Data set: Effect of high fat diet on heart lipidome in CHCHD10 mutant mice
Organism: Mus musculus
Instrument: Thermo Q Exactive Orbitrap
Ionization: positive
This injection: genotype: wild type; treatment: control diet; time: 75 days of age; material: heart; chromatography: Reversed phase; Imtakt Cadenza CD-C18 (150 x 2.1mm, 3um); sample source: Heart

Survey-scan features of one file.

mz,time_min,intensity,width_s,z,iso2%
651.5334,14.67,3.5e5,13,1,-
429.3719,14.73,2.0e6,12,-,-
662.9456,14.73,2.7e5,5,-,-
857.5156,14.75,4.5e6,11,1,-
814.5333,14.75,2.8e6,12,1,-
879.4948,14.75,1.0e6,8,-,-
784.5128,14.75,9.4e5,12,1,-
873.4827,14.75,5.9e5,13,1,-
704.5213,14.77,3.3e6,14,1,18
863.5097,14.77,5.1e5,8,1,-
788.5573,14.80,5.1e6,14,1,-
835.5304,14.80,4.6e6,12,1,19
864.6180,14.80,1.0e6,17,-,-
847.5289,14.80,8.1e5,15,-,-
880.4989,14.80,6.1e5,11,-,-
804.0444,14.80,4.9e5,6,-,-
738.6463,14.80,3.6e5,8,-,-
759.5622,14.82,3.7e6,26,1,-
913.5258,14.82,3.0e6,14,1,18
896.5349,14.82,1.7e6,13,1,-
794.5100,14.82,1.6e6,9,-,-
894.5410,14.82,9.0e5,10,-,-
769.5535,14.82,3.7e5,26,-,-
686.1803,14.84,7.9e5,13,-,-
422.7612,14.84,4.2e5,9,-,-
810.5275,14.86,2.4e6,9,1,-
829.0527,14.86,2.3e6,9,1,-
825.5370,14.86,8.9e5,7,2,-
865.6257,14.86,8.2e5,10,-,-
961.6731,14.86,8.0e5,9,-,-
770.5086,14.86,6.6e5,12,-,-
965.5429,14.86,5.0e5,8,-,-
817.5589,14.88,7.9e5,14,2,-
890.5211,14.90,7.0e5,13,-,-
886.5065,14.90,6.9e5,13,-,-
734.5693,14.90,6.1e5,12,-,-
714.5062,14.90,4.7e5,14,-,-
809.6816,14.90,4.1e5,9,-,-
861.5456,14.92,5.1e6,13,1,16
962.6757,14.92,5.7e5,10,-,-
905.5065,14.92,5.6e5,7,-,-
899.5043,14.92,4.5e5,15,-,-
883.5298,14.94,3.9e6,13,1,-
549.4868,14.96,9.0e5,16,1,-
906.6013,14.98,4.2e5,9,-,-
854.5643,15.00,5.7e6,16,1,-
870.5375,15.00,1.5e6,14,1,-
846.5998,15.00,8.3e5,15,-,-
771.5170,15.04,7.9e5,10,1,-
841.5536,15.04,6.3e5,23,-,-
844.4396,15.04,4.2e5,15,-,-
786.5926,15.04,3.9e5,9,-,-
875.6245,15.04,3.8e5,8,1,-
617.5132,15.04,3.3e5,7,-,-
599.5020,15.06,1.7e6,13,1,-
889.6417,15.06,9.2e5,12,1,-
872.4744,15.06,4.0e5,9,-,-
647.5020,15.08,2.8e6,12,1,17
626.2140,15.08,1.2e6,13,1,37
504.4379,15.08,4.4e5,10,-,-
876.5559,15.08,2.7e5,6,-,-
792.5162,15.09,3.5e6,14,1,-
464.4455,15.09,1.8e6,12,1,7
721.5845,15.09,1.8e6,12,1,-
692.5209,15.09,1.1e6,12,1,-
840.5470,15.09,8.9e5,24,-,-
754.5356,15.09,7.9e5,16,1,-
807.9963,15.09,3.8e5,10,-,-
366.3724,15.11,1.8e6,10,1,-
811.6048,15.11,9.4e5,20,-,-
482.4560,15.11,8.5e5,12,1,-
796.5822,15.11,4.0e5,9,1,-
719.5689,15.11,2.7e5,7,-,-
818.5082,15.13,7.7e5,17,1,-
727.5132,15.13,3.6e5,8,-,-
894.4557,15.13,2.9e5,9,1,-
832.4852,15.15,2.7e6,16,1,13
711.5404,15.15,1.7e6,12,1,12
850.5925,15.15,1.7e6,16,1,16
638.4983,15.15,1.3e6,20,1,-
834.5267,15.15,9.2e5,12,-,-
814.4961,15.15,6.0e5,13,1,-
848.4579,15.15,4.8e5,9,1,-
643.4537,15.15,3.0e5,9,-,-
900.4713,15.15,2.7e5,9,1,-
790.5715,15.17,5.1e6,23,1,-
802.5350,15.17,2.6e6,22,1,-
826.5961,15.17,8.6e5,23,-,-
666.5302,15.17,3.9e5,14,1,-
812.5531,15.17,3.1e5,15,1,-
905.5836,15.17,2.8e5,8,-,-
743.5669,15.17,2.7e5,9,-,-
848.5756,15.19,3.0e5,7,-,-
917.4612,15.19,3.0e5,9,-,-
872.5768,15.19,2.9e5,8,-,-
776.4611,15.21,5.3e5,8,1,-
447.3461,15.21,4.7e5,15,-,-
824.5753,15.21,4.6e5,12,1,-
894.5408,15.21,3.5e5,10,-,-
760.4856,15.23,2.3e6,10,1,-
810.6012,15.23,1.6e6,20,-,-
340.3567,15.23,7.9e5,12,1,-
863.5107,15.23,4.9e5,17,1,-
1087.6828,15.23,3.0e5,8,-,-
822.5976,15.25,1.3e6,17,-,-
862.5089,15.25,4.7e5,17,-,-
742.5357,15.25,2.9e5,14,-,-
410.7610,15.27,3.2e5,13,-,-
889.5268,15.29,3.4e6,13,1,20
738.5414,15.29,1.7e6,13,1,-
786.5282,15.29,7.8e5,14,1,-
937.6765,15.29,6.7e5,14,1,-
888.5114,15.29,4.2e5,10,-,-
872.5350,15.31,1.4e6,14,-,-
905.5037,15.31,8.6e5,12,1,-
836.5522,15.31,7.9e5,13,-,-
794.0565,15.31,7.6e5,8,-,-
841.6234,15.31,6.2e5,16,1,-
940.5221,15.31,3.6e5,10,-,-
902.5259,15.31,3.5e5,10,-,-
640.5854,15.31,2.7e5,8,-,-
805.0505,15.33,1.9e6,8,1,-
874.5383,15.33,9.5e5,12,1,-
388.3414,15.33,7.8e5,56,-,-
863.5565,15.33,5.9e5,6,-,-
851.5518,15.33,5.8e5,10,-,-
1195.3287,15.33,4.7e5,7,2,-
718.5372,15.35,1.7e6,23,1,-
569.5409,15.35,1.4e6,13,-,-
784.5151,15.35,6.4e5,12,-,-
875.6339,15.35,6.0e5,14,-,-
827.6025,15.35,4.5e5,21,-,-
924.5045,15.35,4.5e5,12,-,-
664.5141,15.35,3.3e5,7,-,-
868.5310,15.37,1.2e6,13,1,-
883.5311,15.37,9.3e5,15,1,-
840.6226,15.37,9.0e5,17,-,-
866.5217,15.37,6.6e5,12,1,-
782.6273,15.39,3.6e6,16,-,-
844.5813,15.39,1.1e6,27,-,-
760.5598,15.39,7.7e5,12,-,-
633.5086,15.39,2.8e5,22,-,-
762.5064,15.40,5.5e6,13,1,-
391.2835,15.40,8.3e5,94,-,-
761.5887,15.40,3.4e5,17,-,-
776.5600,15.42,3.9e5,14,-,-
836.6167,15.44,4.3e5,12,-,-
861.5464,15.46,1.3e6,14,-,-
724.6301,15.46,6.4e5,12,-,-
760.5863,15.46,5.6e5,13,-,-
688.4891,15.46,4.5e5,10,-,-
337.2732,15.46,4.3e5,12,-,-
664.5277,15.46,4.1e5,8,-,-
689.4951,15.46,3.4e5,9,-,-
785.4695,15.48,2.7e6,13,1,-
791.4796,15.48,1.8e6,14,-,-
838.5340,15.48,1.3e6,12,1,22
845.5859,15.48,6.9e5,27,-,-
705.5241,15.48,3.4e5,14,-,-
934.5990,15.48,3.1e5,8,-,-
701.5576,15.48,3.0e5,12,-,-
715.5745,15.50,6.6e5,13,1,-
848.6399,15.50,5.5e5,9,1,-
313.2731,15.50,4.2e5,12,-,-
792.5780,15.52,3.3e6,10,1,-
741.5512,15.52,8.3e5,10,1,-
1189.6851,15.52,3.8e5,16,-,-
1024.6750,15.52,2.9e5,13,1,-
725.6329,15.52,2.9e5,8,-,-
792.4841,15.54,9.6e5,14,1,-
787.4731,15.54,5.9e5,9,-,-
876.4572,15.54,2.8e5,13,-,-
468.5135,15.54,2.7e5,10,1,-
720.4955,15.56,4.3e6,12,1,9
904.5881,15.56,2.7e6,14,1,20
627.5340,15.56,2.5e6,12,1,15
576.4662,15.56,1.7e6,19,1,9
1167.7026,15.56,1.5e6,14,1,44
887.5617,15.56,1.3e6,14,1,13
909.5453,15.56,1.1e6,14,1,19
742.4760,15.56,7.5e5,10,1,-
618.5115,15.56,7.4e5,17,1,-
569.3631,15.56,6.6e5,17,-,-
1046.6594,15.56,6.5e5,12,1,34
890.5734,15.58,2.3e6,12,1,17
553.3891,15.58,1.6e6,17,1,-
564.4285,15.58,1.2e6,17,-,-
632.5277,15.58,1.1e6,17,1,-
1197.7458,15.58,1.1e6,13,1,-
575.4446,15.58,5.4e5,16,1,-
1190.6877,15.58,4.1e5,8,-,-
569.3842,15.58,3.6e5,14,-,-
589.4604,15.58,3.6e5,16,-,-
613.5185,15.60,2.0e6,12,1,13
750.5046,15.60,1.3e6,13,1,23
895.5299,15.60,1.2e6,12,1,17
873.5450,15.60,1.2e6,19,-,-
728.6037,15.60,5.2e5,13,1,-
911.5019,15.60,2.7e5,6,-,-
601.5184,15.62,4.3e6,23,1,11
592.4604,15.62,6.4e5,15,1,-
817.4972,15.62,3.5e5,8,1,-
795.5155,15.64,2.2e6,15,1,-
836.5164,15.64,2.0e6,12,1,-
773.5322,15.64,1.3e6,15,1,-
852.4940,15.64,6.9e5,9,1,-
565.4319,15.64,4.7e5,15,-,-
822.5992,15.66,2.7e6,16,1,14
1181.7506,15.66,2.5e6,13,1,25
838.5717,15.66,3.3e5,7,1,-
585.3585,15.66,3.1e5,17,1,-
714.5063,15.68,3.4e6,13,1,12
736.4874,15.68,6.4e5,11,1,-
810.5317,15.68,5.5e5,14,-,-
429.3721,15.68,3.3e5,15,1,-
916.5894,15.68,3.1e5,12,1,-
348.0698,15.68,3.0e5,21,-,-
777.6113,15.70,6.4e5,11,1,-
809.4894,15.70,4.8e5,13,-,-
880.5811,15.72,2.7e6,12,1,-
740.5584,15.72,2.5e6,10,1,11
802.4774,15.72,2.4e6,10,1,18
800.5208,15.72,7.8e5,9,1,-
793.5089,15.72,6.8e5,12,-,-
777.5325,15.74,4.9e6,17,-,-
746.5115,15.74,3.1e6,13,-,-
759.5624,15.74,2.0e6,12,-,-
754.5505,15.74,1.7e6,14,-,-
794.5109,15.74,1.3e6,13,-,-
756.4824,15.74,4.8e5,8,-,-
956.6744,15.74,4.4e5,9,1,-
516.4255,15.74,2.9e5,12,-,-
826.5953,15.75,1.3e6,10,1,-
623.5027,15.75,8.3e5,13,1,-
799.5167,15.75,7.9e5,12,-,-
896.5589,15.75,6.5e5,8,-,-
714.5420,15.75,6.1e5,8,1,-
768.4930,15.75,5.5e5,9,-,-
750.5622,15.75,5.4e5,8,-,-
340.2921,15.75,2.7e5,9,-,-
820.5836,15.77,2.3e6,15,1,-
987.6904,15.77,3.3e5,8,-,-
939.5431,15.79,1.4e6,6,1,-
798.5039,15.79,9.2e5,8,-,-
478.4614,15.79,7.8e5,9,1,-
891.6398,15.79,6.3e5,7,-,-
775.5449,15.79,5.4e5,8,-,-
797.5254,15.79,4.8e5,20,-,-
798.5358,15.79,4.5e5,7,-,-
916.5389,15.79,3.9e5,6,-,-
766.5712,15.81,1.9e6,9,1,-
339.2887,15.81,1.0e6,10,-,-
890.6345,15.81,5.3e5,7,-,-
832.6663,15.83,3.8e6,9,-,-
836.5968,15.83,3.2e6,9,-,-
832.5183,15.83,2.7e6,7,-,-
926.5711,15.83,1.5e6,8,-,-
812.5156,15.83,1.4e6,7,1,-
837.5468,15.85,9.0e5,8,-,-
445.1196,15.87,2.1e6,10,-,-
462.1458,15.91,2.4e6,9,1,-
703.5700,15.91,1.4e6,14,-,-
790.5733,16.00,5.3e6,15,1,-
569.5408,16.06,2.3e6,6,-,-
742.5622,16.08,5.0e6,10,1,-
791.5767,16.10,2.4e6,8,-,-
766.5270,16.12,2.0e6,13,-,-
601.5200,16.12,1.1e6,12,-,-
764.5570,16.16,3.3e6,15,1,-
747.5108,16.18,9.9e5,10,-,-
933.5439,16.20,2.9e6,9,1,-
762.4994,16.20,1.9e6,14,1,-
696.4931,16.20,1.4e6,7,-,-
816.5892,16.20,1.2e6,5,-,-
789.5281,16.20,7.9e5,8,-,-
882.5951,16.22,2.0e6,12,1,-
714.5077,16.22,1.7e6,14,-,-
627.5352,16.22,1.4e6,22,1,-
716.5590,16.22,1.3e6,13,1,-
909.6214,16.22,9.3e5,7,-,-
798.5965,16.22,7.8e5,8,-,-
870.5361,16.23,3.9e6,13,1,24
884.6115,16.23,3.1e6,14,-,-
831.5662,16.23,1.8e6,18,-,-
913.5246,16.23,1.2e6,8,-,-
794.5096,16.25,3.5e6,9,1,-
846.5317,16.25,1.8e6,15,-,-
841.5575,16.25,1.7e6,12,-,-
778.5385,16.25,1.0e6,10,-,-
814.5366,16.27,3.2e6,20,1,-
904.5865,16.27,1.4e6,17,-,-
532.4108,16.27,8.0e5,10,-,-
792.5894,16.29,4.7e6,13,1,7
885.6142,16.29,1.6e6,15,1,-
896.5344,16.29,1.1e6,6,-,-
744.4925,16.29,1.1e6,8,1,-
715.5081,16.29,7.4e5,7,-,-
914.5326,16.29,6.4e5,7,-,-
728.5175,16.31,4.3e6,9,1,-
522.5974,16.31,1.7e6,10,1,-
781.5559,16.31,1.0e6,18,-,-
372.3186,16.31,8.3e5,23,-,-
746.5588,16.31,4.2e5,6,-,-
1128.8376,16.33,9.6e5,5,-,-
805.5931,16.33,9.4e5,12,-,-
880.5813,16.35,1.2e6,9,-,-
804.5901,16.35,1.1e6,10,-,-
735.5732,16.35,1.0e6,7,-,-
818.6054,16.35,7.6e5,7,-,-
797.5872,16.39,1.4e6,9,-,-
388.3418,16.39,9.1e5,13,-,-
722.5108,16.39,6.8e5,8,-,-
551.5033,16.39,6.7e5,7,-,-
874.4946,16.41,2.0e6,9,1,-
780.5505,16.41,1.9e6,13,-,-
752.5210,16.41,1.6e6,8,1,-
880.5059,16.41,1.0e6,6,-,-
704.6594,16.41,8.7e5,7,-,-
531.4079,16.43,1.6e6,18,-,-
772.5788,16.43,1.1e6,14,-,-
752.5575,16.45,3.2e6,7,1,-
862.5564,16.45,1.5e6,9,-,-
754.5336,16.47,1.8e6,10,-,-
837.4624,16.47,1.3e6,5,-,-
937.6605,16.47,1.2e6,8,-,-
760.6261,16.47,1.2e6,8,-,-
766.5725,16.50,5.2e6,11,1,-
577.5183,16.50,3.1e6,10,1,-
821.5261,16.50,1.8e6,10,-,-
820.5216,16.56,3.6e6,10,-,-
910.5479,16.64,3.2e6,13,-,-
784.5138,16.64,3.1e6,9,-,-
850.5588,16.66,3.2e6,14,-,-
645.5448,16.66,2.3e6,9,-,-
809.5234,16.68,4.7e6,13,-,-
341.3045,16.68,2.7e6,9,-,-
583.3238,16.68,2.6e6,6,-,-
830.5655,16.69,5.4e6,15,-,-
735.5140,16.69,2.7e6,5,-,-
809.6873,16.69,2.5e6,5,-,-
988.6832,16.69,2.4e6,9,-,-
932.6183,16.71,4.3e6,11,1,-
768.5887,16.73,1.9e6,10,-,-
734.5108,16.75,5.2e6,13,-,-
865.6408,16.75,3.4e6,10,1,-
851.6268,16.75,1.5e6,7,1,-
840.5730,16.75,1.4e6,9,-,-
913.5794,16.77,3.1e6,9,-,-
884.6159,16.77,2.6e6,15,1,-
624.4787,16.77,1.7e6,11,-,-
531.4072,16.77,1.4e6,8,-,-
861.6185,16.79,1.9e6,10,-,-
764.4083,16.79,1.5e6,7,-,-
742.5750,16.83,3.5e6,8,-,-
891.6561,16.85,2.7e6,9,1,-
762.5273,16.87,1.4e6,11,-,-
796.5236,16.92,2.6e6,23,-,-
774.5434,16.94,1.9e6,8,-,-
758.6811,16.98,5.6e6,15,-,-
758.4364,16.98,3.1e6,9,-,-
722.5117,16.98,2.7e6,13,-,-
740.5455,16.98,2.2e6,7,-,-
551.5026,17.02,6.0e6,9,1,-
339.2890,17.04,8.4e5,9,-,-
850.6528,17.06,1.5e6,9,-,-
700.2324,17.10,1.9e6,8,-,-
742.5759,17.10,1.8e6,9,1,-
771.5141,17.11,4.2e6,13,1,-
826.5595,17.11,3.8e6,14,1,-
822.5417,17.11,3.0e6,11,-,-
834.5316,17.17,1.4e6,10,-,-
823.5413,17.17,1.3e6,6,-,-
706.5406,17.17,1.2e6,6,-,-
909.5440,17.17,1.1e6,6,-,-
884.6155,17.17,8.8e5,7,-,-
858.5949,17.19,1.5e6,7,-,-
391.2834,17.19,9.0e5,7,-,-
804.5496,17.21,2.3e6,13,1,-
910.6315,17.21,1.2e6,8,-,-
690.5071,17.23,3.7e6,13,-,-
724.5280,17.23,3.0e6,15,1,-
856.5826,17.23,2.8e6,6,-,-
531.4072,17.23,1.7e6,6,-,-
814.5738,17.25,5.2e6,8,1,-
778.5728,17.25,1.0e6,7,-,-
820.5471,17.29,4.4e6,11,1,-
710.5119,17.29,1.7e6,7,-,-
691.5086,17.29,1.4e6,8,-,-
599.5032,17.31,5.3e6,10,1,-
846.5423,17.31,3.1e6,11,1,-
499.5205,17.34,1.2e6,6,-,-
700.5696,17.34,1.1e6,8,-,-
778.5360,17.36,5.7e6,11,1,-
690.5420,17.36,2.2e6,10,-,-
930.6047,17.40,5.9e6,10,1,-
766.6112,17.40,2.9e6,6,-,-
784.6811,17.40,2.3e6,10,-,-
804.4951,17.40,1.7e6,7,-,-
867.6549,17.40,1.5e6,8,-,-
822.5411,17.40,1.2e6,13,-,-
